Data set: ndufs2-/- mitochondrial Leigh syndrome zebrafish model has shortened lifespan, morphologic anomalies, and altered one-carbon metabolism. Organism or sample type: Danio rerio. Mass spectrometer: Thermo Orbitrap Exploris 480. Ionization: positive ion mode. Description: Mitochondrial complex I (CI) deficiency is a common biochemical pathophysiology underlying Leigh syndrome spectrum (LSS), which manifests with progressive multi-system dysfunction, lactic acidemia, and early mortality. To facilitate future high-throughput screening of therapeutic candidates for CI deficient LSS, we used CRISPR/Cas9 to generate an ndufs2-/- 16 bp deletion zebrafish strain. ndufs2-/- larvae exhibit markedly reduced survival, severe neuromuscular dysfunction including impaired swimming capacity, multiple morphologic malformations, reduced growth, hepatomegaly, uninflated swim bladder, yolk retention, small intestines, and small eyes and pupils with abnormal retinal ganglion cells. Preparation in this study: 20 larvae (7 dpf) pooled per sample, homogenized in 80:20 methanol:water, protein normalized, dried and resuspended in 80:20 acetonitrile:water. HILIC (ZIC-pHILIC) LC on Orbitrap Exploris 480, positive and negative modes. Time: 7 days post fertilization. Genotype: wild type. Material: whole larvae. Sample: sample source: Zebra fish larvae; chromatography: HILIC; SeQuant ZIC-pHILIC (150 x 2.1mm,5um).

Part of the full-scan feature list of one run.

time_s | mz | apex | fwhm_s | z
290 | 296.110 | 1.1e5 | 16 | -
290 | 216.087 | 9.5e4 | 16 | -
290 | 170.097 | 9.5e4 | 129 | -
290 | 657.137 | 9.4e4 | 26 | -
290 | 176.011 | 8.9e4 | 7 | -
290 | 221.096 | 7.8e4 | 24 | -
292 | 195.099 | 1.6e6 | 7 | 1
292 | 651.129 | 3.1e5 | 21 | -
292 | 298.106 | 2.1e5 | 7 | -
292 | 529.170 | 2.0e5 | 24 | -
292 | 224.126 | 1.9e5 | 19 | -
292 | 171.126 | 1.8e5 | 33 | -
292 | 238.099 | 1.4e5 | 16 | -
292 | 476.102 | 1.3e5 | 10 | -
292 | 278.096 | 1.1e5 | 17 | -
292 | 291.050 | 1.0e5 | 14 | -
292 | 454.120 | 9.9e4 | 11 | -
292 | 334.198 | 9.7e4 | 21 | -
292 | 281.150 | 8.2e4 | 23 | -
293 | 192.088 | 1.1e6 | 11 | 1
293 | 340.064 | 9.5e5 | 49 | 1
293 | 356.038 | 9.3e5 | 49 | -
293 | 233.150 | 8.2e5 | 20 | 1
293 | 273.085 | 8.0e5 | 11 | 1
293 | 296.147 | 3.5e5 | 16 | 1
293 | 533.186 | 3.4e5 | 11 | 1
293 | 157.170 | 2.5e5 | 44 | -
293 | 464.218 | 2.0e5 | 21 | -
293 | 555.156 | 1.6e5 | 11 | -
293 | 160.025 | 1.3e5 | 17 | -
293 | 101.108 | 1.3e5 | 36 | -
293 | 260.063 | 1.2e5 | 16 | -
293 | 226.776 | 1.2e5 | 27 | -
293 | 835.407 | 1.0e5 | 16 | -
293 | 454.108 | 1.0e5 | 10 | -
293 | 556.171 | 1.0e5 | 7 | -
293 | 930.248 | 9.8e4 | 16 | -
293 | 175.999 | 9.8e4 | 14 | -
293 | 214.091 | 9.8e4 | 7 | -
293 | 425.141 | 9.5e4 | 9 | -
